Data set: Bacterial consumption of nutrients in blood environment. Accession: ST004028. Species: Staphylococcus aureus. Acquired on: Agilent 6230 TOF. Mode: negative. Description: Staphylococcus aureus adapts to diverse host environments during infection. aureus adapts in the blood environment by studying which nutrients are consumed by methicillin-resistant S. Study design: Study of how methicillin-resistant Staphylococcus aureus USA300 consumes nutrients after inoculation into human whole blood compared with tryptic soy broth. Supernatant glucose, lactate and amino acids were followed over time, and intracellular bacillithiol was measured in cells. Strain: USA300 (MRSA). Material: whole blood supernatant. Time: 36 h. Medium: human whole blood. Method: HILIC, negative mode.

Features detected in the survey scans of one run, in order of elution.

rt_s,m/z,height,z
1061,217.021,8.1e3,-
1061,190.935,8.0e3,-
1061,548.844,7.3e3,-
1061,250.949,6.8e3,-
1061,265.952,6.6e3,-
1062,284.935,1.8e4,-
1062,342.925,1.1e4,-
1062,468.873,9.5e3,-
1062,340.911,8.8e3,-
1062,386.880,8.0e3,-
1062,266.965,7.8e3,-
1062,367.893,6.5e3,-
1063,393.901,7.7e3,-
1063,482.836,7.0e3,-
1064,1038.009,8.7e3,-
1065,268.902,7.2e3,-
1066,360.904,1.7e4,-
1066,486.864,1.0e4,-
1066,322.916,8.1e3,-
1066,434.871,7.0e3,-
1067,279.926,8.3e3,-
1068,90.145,1.3e4,-
1068,354.913,1.0e4,-
1068,206.962,9.1e3,-
1069,205.960,9.8e3,-
1069,552.857,7.9e3,-
1070,612.842,7.8e3,-
1071,111.883,1.1e4,-
1071,450.863,6.5e3,-
1072,448.866,7.2e3,-
1073,522.825,1.3e4,-
1073,524.821,8.1e3,-
1073,380.894,7.4e3,-
1073,175.967,6.7e3,-
1073,551.862,6.7e3,-
1074,168.982,1.1e4,-
1074,398.904,1.0e4,-
1075,366.917,2.4e4,-
1075,90.150,1.2e4,-
1075,486.868,1.1e4,-
1075,246.941,7.4e3,-
1075,548.837,6.8e3,-
1076,155.005,1.8e4,-
1076,500.852,8.1e3,-
1076,301.916,6.4e3,-
1077,444.874,9.4e3,-
1077,265.949,8.7e3,-
1077,266.960,7.4e3,-
1077,514.848,6.8e3,-
1078,460.859,8.4e3,-
1078,157.004,7.4e3,-
1079,211.951,1.2e4,-
1080,375.910,1.2e4,-
1080,354.912,1.0e4,-
1080,246.938,8.2e3,-
1080,548.835,7.4e3,-
1080,437.885,6.9e3,-
1080,526.829,6.8e3,-
1081,552.863,9.1e3,-
1081,482.838,6.7e3,-
1083,190.934,8.5e3,-
1083,237.948,7.2e3,-
1083,250.950,6.5e3,-
1084,212.948,1.5e4,-
1084,530.831,8.4e3,-
1085,284.934,1.5e4,-
1085,582.851,1.1e4,-
1086,266.966,8.2e3,-
1086,551.867,8.1e3,-
1086,98.968,7.5e3,-
1087,211.954,1.2e4,-
1087,336.913,1.1e4,-
1087,236.942,1.0e4,-
1087,322.913,7.6e3,-
1087,592.794,6.8e3,-
1087,435.857,6.6e3,-
1088,111.883,1.1e4,-
1088,257.934,8.7e3,-
1088,239.932,7.1e3,-
1088,380.900,7.0e3,-
1088,548.844,7.0e3,-
1089,290.932,1.2e4,-
1089,352.917,1.1e4,-
1089,252.924,1.1e4,-
1089,393.898,7.7e3,-
1089,460.863,7.2e3,-
1090,446.869,9.5e3,-
1090,157.004,7.1e3,-
1091,342.994,2.3e4,-
1091,582.839,8.6e3,-
1092,360.906,1.7e4,-
1092,312.906,1.2e4,-
1092,322.919,8.0e3,-
1092,600.802,6.9e3,-
1093,380.895,8.2e3,-
1093,568.851,8.2e3,-
1093,122.975,7.3e3,-
1094,582.849,9.6e3,-
1095,1021.662,1.2e4,-
1096,290.926,1.1e4,-
1096,498.848,6.7e3,-
1097,352.915,1.1e4,-
1097,422.860,1.1e4,-
1097,257.933,1.0e4,-
1097,524.824,7.7e3,-
1097,612.831,6.8e3,-
1097,367.889,6.6e3,-
1098,378.911,3.2e4,-
1098,111.882,1.1e4,-
1099,444.880,1.0e4,-
1099,343.993,7.6e3,-
1099,377.905,6.9e3,-
1100,90.150,1.2e4,-
1100,420.864,1.0e4,-
1100,252.927,9.6e3,-
1100,268.907,6.9e3,-
1100,324.917,6.6e3,-
1101,452.865,8.7e3,-
1103,567.855,8.3e3,-
1106,289.934,1.1e4,-
1106,628.843,9.3e3,-
1106,424.886,8.7e3,-
1106,500.855,7.3e3,-
1107,294.910,1.8e4,-
1107,173.957,6.8e3,-
1108,190.934,9.0e3,-
1108,536.852,7.4e3,-
1108,437.882,7.0e3,-
1109,335.909,1.8e4,-
1109,354.912,1.1e4,-
1109,157.004,6.8e3,-
1110,322.913,8.1e3,-
1111,534.869,1.3e4,-
1111,236.940,9.8e3,-
1112,446.864,8.5e3,-
1113,252.931,9.8e3,-
1113,268.906,7.4e3,-
1113,98.969,7.0e3,-
1114,380.896,8.3e3,-
1114,460.849,8.3e3,-
1114,567.861,8.2e3,-
1114,360.979,7.8e3,-
1115,342.992,2.7e4,-
1115,1037.998,9.7e3,-
1115,424.882,8.6e3,-
1115,409.896,7.7e3,-
1115,393.900,7.6e3,-
1116,111.887,1.1e4,-
1116,289.929,9.9e3,-
1116,552.861,9.8e3,-
1116,338.896,9.5e3,-
1116,538.822,6.8e3,-
1117,312.904,1.3e4,-
1117,252.919,1.1e4,-
1117,448.862,8.1e3,-
1117,612.840,7.7e3,-
1117,548.841,7.7e3,-
1117,306.931,7.5e3,-
1117,250.946,6.8e3,-
1119,452.864,8.1e3,-
1120,438.879,1.5e4,-
1121,366.914,2.4e4,-
1121,446.866,8.9e3,-
1121,306.927,7.2e3,-
1121,98.967,6.9e3,-
1123,454.872,1.3e4,-
1123,386.881,9.0e3,-
1124,212.953,1.5e4,-
1124,505.880,1.1e4,-
1124,414.885,1.0e4,-
1124,257.934,8.9e3,-
1124,237.950,8.1e3,-
1124,644.835,7.6e3,-
1125,266.964,8.4e3,-
1125,157.003,7.7e3,-
1125,536.853,6.5e3,-
1126,325.868,6.6e3,-
1127,351.926,1.4e4,-
1127,90.151,1.2e4,-
1127,236.945,1.1e4,-
1127,468.869,7.6e3,-
1128,352.911,1.1e4,-
1128,252.923,1.0e4,-
1128,190.933,8.7e3,-
1128,322.918,7.6e3,-
1128,437.879,7.0e3,-
1128,548.835,6.5e3,-
1129,424.883,8.2e3,-
1129,458.882,7.6e3,-
1129,250.952,7.5e3,-
1130,111.883,1.1e4,-
1130,524.821,8.0e3,-
1130,268.905,7.6e3,-
1131,290.931,1.2e4,-
1131,464.846,8.4e3,-
1131,324.918,6.9e3,-
1132,444.876,9.6e3,-
1132,498.847,7.1e3,-
1133,285.916,7.2e3,-
1134,393.898,8.1e3,-
1134,612.837,6.8e3,-
1134,322.912,6.6e3,-
1135,289.930,1.1e4,-
1135,344.919,8.6e3,-
1135,468.873,8.3e3,-
1135,276.924,7.8e3,-
1136,1021.665,1.2e4,-
1136,414.890,9.3e3,-
1136,420.866,8.8e3,-
1138,352.919,1.2e4,-
1139,335.905,2.2e4,-
1139,644.831,6.8e3,-
1139,268.972,6.7e3,-
1140,567.862,8.1e3,-
1140,266.963,7.8e3,-
1142,379.907,7.0e3,-
1142,250.950,6.7e3,-
1143,283.938,1.1e4,-
1145,318.932,2.2e4,-
1145,90.141,1.3e4,-
1145,336.913,1.0e4,-
1145,367.887,7.9e3,-
1145,500.852,7.5e3,-
1145,460.861,7.4e3,-
1145,476.861,6.5e3,-
1146,284.936,1.7e4,-
1147,440.873,1.2e4,-
1147,444.883,8.6e3,-
1148,275.000,1.2e4,-
1148,352.913,1.0e4,-
1148,265.949,9.5e3,-
1148,424.887,8.2e3,-
1148,548.837,8.0e3,-
1148,322.916,7.3e3,-
1148,536.853,6.8e3,-
1151,422.861,9.9e3,-
1151,338.897,9.4e3,-
1151,551.861,7.4e3,-
1152,452.869,8.9e3,-
1153,290.932,1.3e4,-
1153,400.891,6.6e3,-
1154,344.986,7.8e3,-
1155,454.869,1.3e4,-
1156,252.921,9.9e3,-
1156,532.839,9.2e3,-
1156,414.888,9.0e3,-
1157,460.856,8.0e3,-
1159,436.887,1.0e4,-
1159,342.925,9.8e3,-
1159,548.843,7.7e3,-
1159,377.901,7.0e3,-
1160,380.896,8.2e3,-
1160,644.829,7.6e3,-
1160,409.900,7.0e3,-
1163,498.850,7.1e3,-
1164,211.952,1.2e4,-
1164,353.884,7.9e3,-
1164,379.904,6.8e3,-
1165,273.945,2.4e4,-
1165,336.911,1.1e4,-
1165,257.935,9.8e3,-
1165,324.921,6.9e3,-
1165,434.871,6.5e3,-
1166,506.867,1.2e4,-
1166,460.860,6.8e3,-
1166,482.833,6.6e3,-
1167,111.880,1.1e4,-
1167,393.899,8.2e3,-
1167,437.876,6.6e3,-
1168,289.932,1.1e4,-
1168,190.932,9.1e3,-
1168,567.862,7.6e3,-
1169,236.942,1.1e4,-
1169,268.903,9.1e3,-
1169,530.830,9.0e3,1
1169,206.961,7.7e3,-
1170,233.924,9.3e3,-
1170,205.963,8.2e3,-
1170,551.867,7.4e3,-
1170,464.846,7.3e3,-
1171,363.887,6.5e3,-
1171,175.964,6.5e3,-
1172,367.886,7.7e3,-
1172,309.894,6.6e3,-
1173,420.864,1.1e4,-
1173,237.949,7.0e3,-
1173,460.850,6.9e3,-
1174,422.860,1.1e4,-
1174,582.844,1.1e4,-
1174,236.946,1.0e4,-
1174,206.964,6.9e3,-
1175,171.065,7.6e3,-
1176,258.920,1.4e4,-
1176,338.897,8.1e3,-
1176,568.850,7.4e3,-
1176,266.961,7.4e3,-
1177,324.914,7.0e3,-
1177,306.926,6.9e3,-
1178,360.904,1.6e4,-
1178,446.870,9.4e3,-
1178,371.884,6.9e3,-
1179,335.902,2.7e4,-
1179,346.907,2.0e4,-
1179,290.926,1.1e4,-
1179,484.875,8.8e3,-
1179,524.822,8.0e3,-
1179,612.834,7.6e3,-
1179,460.858,7.3e3,-
1179,239.933,7.2e3,-
1179,548.838,7.1e3,-
1179,450.861,6.6e3,-
1179,443.890,6.6e3,-
1180,190.939,7.4e3,-
1181,274.942,2.2e4,-
1181,90.150,1.2e4,-
1183,212.950,1.6e4,-
1183,211.952,1.2e4,-
1183,276.922,1.0e4,-
1184,252.919,1.0e4,-
1184,265.949,8.8e3,-
1184,268.904,8.1e3,-
1184,157.003,7.5e3,-
1185,290.932,1.2e4,-
1185,246.940,8.4e3,-
1187,567.854,6.8e3,-
1188,582.855,9.7e3,-
1188,532.842,9.0e3,-
1188,437.873,7.2e3,-
1189,359.915,1.2e4,-
1190,454.869,1.3e4,-
1190,337.892,6.7e3,-
1190,498.847,6.6e3,-
1191,468.872,8.5e3,-
1191,344.987,8.4e3,-
1192,338.893,8.8e3,-
1192,190.934,8.8e3,-
1192,393.893,8.0e3,-
1192,340.908,7.9e3,-
1192,377.896,7.2e3,-
1192,324.920,6.8e3,-
1193,252.923,9.9e3,-
1193,644.837,8.6e3,-
1195,274.939,1.8e4,-
1195,506.866,1.1e4,-
1195,1022.551,9.5e3,-
1196,354.916,1.1e4,-
1196,446.869,9.8e3,-
1196,444.882,9.3e3,-
1196,551.862,7.4e3,-
1197,336.912,1.2e4,-
1197,420.862,1.0e4,-
1197,500.847,6.6e3,-
1201,252.920,1.0e4,-
1201,484.873,1.0e4,-
1201,568.855,8.5e3,-
1201,266.967,8.0e3,-
1203,90.149,1.3e4,-
1203,236.943,9.6e3,-
1203,452.866,8.0e3,-
1203,322.918,7.3e3,-
1204,352.915,1.1e4,-
1204,500.857,6.6e3,-
1205,338.898,8.6e3,-
1205,460.854,6.8e3,-
1207,284.936,1.7e4,-
1207,128.977,1.3e4,-
1207,354.909,1.1e4,-
1207,505.881,8.4e3,-
1207,379.901,7.3e3,-
1208,582.847,9.8e3,-
1208,420.858,9.5e3,-
1208,567.853,6.5e3,-
1208,443.891,6.5e3,-
1209,206.962,8.0e3,-
1209,250.951,7.7e3,-
1210,458.883,7.0e3,-
1211,452.868,8.6e3,-
1211,568.858,8.1e3,-
1211,268.902,7.9e3,-
1211,268.972,6.5e3,-
1212,506.872,1.2e4,-
1212,440.872,1.1e4,-
1213,454.869,1.3e4,-
1213,190.937,7.1e3,-
1214,342.991,2.4e4,-
1214,309.889,7.9e3,-
1215,290.930,1.3e4,-
1215,354.915,1.1e4,-
1216,212.954,1.6e4,-
1216,90.147,1.3e4,-
1216,236.947,1.1e4,-
1216,289.931,1.1e4,-
1216,551.867,7.8e3,-
1219,322.916,7.7e3,-
1219,239.931,7.0e3,-
1220,444.880,9.4e3,-
1220,552.861,9.2e3,-
1220,190.934,8.5e3,-
1220,500.856,6.6e3,-
1221,420.861,1.0e4,-
